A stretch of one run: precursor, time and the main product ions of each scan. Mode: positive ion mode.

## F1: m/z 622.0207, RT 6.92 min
163.098 22
179.082 21
209.145 27
223.150 23
245.124 21
274.925 24
415.881 21
415.962 22
420.225 24
436.322 24
456.076 20
475.984 21
477.985 29
489.244 23
528.262 24
619.442 41
619.492 22
622.027 100

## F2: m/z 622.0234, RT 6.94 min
161.092 29
161.133 29
163.072 22
165.128 25
183.107 28
213.132 25
245.934 33
274.927 22
289.964 23
351.959 28
355.282 25
438.254 23
455.990 24
475.996 23
540.020 27
619.431 100
620.439 46
622.031 88

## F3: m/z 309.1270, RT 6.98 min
137.134 84
153.128 94
187.150 69
214.875 56
251.197 69
258.865 84
276.870 75
291.146 91
291.894 100
293.281 44
304.859 94
306.760 34
307.182 81
307.287 84

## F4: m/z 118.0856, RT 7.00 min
108.512 15
113.015 5
118.087 100

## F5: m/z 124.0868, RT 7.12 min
96.052 12
124.087 100

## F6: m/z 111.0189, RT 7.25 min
88.007 97
91.012 97
91.028 81
97.009 97
97.027 94
100.013 100

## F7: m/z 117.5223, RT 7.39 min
116.971 100
117.069 65

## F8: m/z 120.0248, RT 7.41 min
84.960 100
114.978 66
115.960 76
118.007 97

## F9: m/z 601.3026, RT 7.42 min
161.098 68
170.982 100
173.121 87
179.070 54
249.091 76
279.162 81
315.102 76
327.141 62
337.173 54
351.709 65
376.995 68
390.087 68
403.299 54
412.348 70
453.185 57
471.170 87
507.163 70
599.592 62

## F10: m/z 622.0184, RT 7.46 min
155.069 54
183.022 69
199.924 74
207.943 79
249.144 79
268.913 62
269.929 87
297.041 56
297.257 79
336.957 56
337.107 100
351.252 56
539.988 92
540.006 59
576.331 69
607.418 77
616.898 56
620.405 64

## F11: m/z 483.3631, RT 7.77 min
97.100 96
109.102 68
135.083 100
193.120 82
199.097 71
210.767 21
222.966 79
241.886 68
269.213 86
284.898 50
298.901 61
321.335 75
322.314 71
439.340 64
467.378 82

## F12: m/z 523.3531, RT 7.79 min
253.910 4
313.276 14
346.818 17
417.817 7
505.338 9
521.265 11
521.340 14
521.388 13
523.359 100

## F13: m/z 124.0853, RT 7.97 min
123.093 14
124.037 17
124.066 10
124.087 100
124.135 11

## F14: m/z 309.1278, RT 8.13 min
219.878 8
262.830 11
280.888 15
291.007 24
292.251 13
307.252 12
309.130 100

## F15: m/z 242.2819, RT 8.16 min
214.102 18
242.281 100

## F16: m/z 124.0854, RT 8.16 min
82.183 21
124.087 100

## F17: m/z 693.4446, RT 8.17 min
87.042 16
171.093 10
187.096 10
193.084 11
211.099 10
249.106 10
291.211 10
437.210 11
438.238 11
445.279 12
446.368 8
505.346 16
506.352 9
614.857 8
657.517 8
690.479 10
691.501 13
693.452 100

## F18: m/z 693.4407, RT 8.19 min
300.825 63
314.274 55
323.190 68
389.233 63
397.214 58
409.219 95
411.357 89
437.226 66
439.239 53
449.311 55
450.323 63
497.307 71
505.378 79
518.381 71
520.365 100
689.506 71
691.484 61
691.925 66

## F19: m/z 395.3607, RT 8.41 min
109.100 65
120.095 42
121.101 51
133.107 100
147.118 60
157.098 68
159.117 44
163.154 54
167.170 46
227.178 70
275.286 51
288.281 56
290.301 49
299.263 47
315.302 44
380.339 47
393.287 44
393.327 47

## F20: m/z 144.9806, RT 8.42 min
121.965 29
144.981 100

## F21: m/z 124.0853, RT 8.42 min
105.957 10
124.087 100

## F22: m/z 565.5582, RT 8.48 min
195.132 14
213.011 25
268.825 18
281.291 23
282.286 37
298.357 20
299.299 22
306.911 27
309.323 18
310.308 29
311.317 48
327.289 22
327.328 16
344.127 12
353.803 28
402.791 15
563.396 35
565.565 100

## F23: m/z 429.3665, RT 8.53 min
138.133 21
162.933 11
163.111 19
173.139 11
177.134 14
191.091 14
199.153 11
229.170 13
239.183 13
244.843 15
252.151 20
261.100 23
283.226 15
391.362 14
393.354 30
412.363 13
427.383 23
429.371 100

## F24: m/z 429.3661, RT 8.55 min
80.946 6
90.978 6
91.056 7
95.085 10
109.128 5
143.091 5
169.095 5
171.114 5
175.112 9
197.134 5
201.071 5
208.949 5
278.211 5
352.302 5
393.352 6
411.359 7
412.508 5
429.372 100

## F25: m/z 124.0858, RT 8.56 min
123.091 19
124.021 15
124.043 19
124.088 100

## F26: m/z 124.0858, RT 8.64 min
123.088 18
124.028 12
124.067 15
124.087 100

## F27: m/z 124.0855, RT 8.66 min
123.093 18
123.891 8
123.966 13
124.053 13
124.088 100

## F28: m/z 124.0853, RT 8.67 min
83.063 18
124.087 100

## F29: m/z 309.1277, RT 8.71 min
264.872 15
270.278 15
307.203 20
309.130 100

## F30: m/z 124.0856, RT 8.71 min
123.091 16
124.086 100

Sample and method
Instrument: maXis
Run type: blank
Method: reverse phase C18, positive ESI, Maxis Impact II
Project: Lululemon clothes study
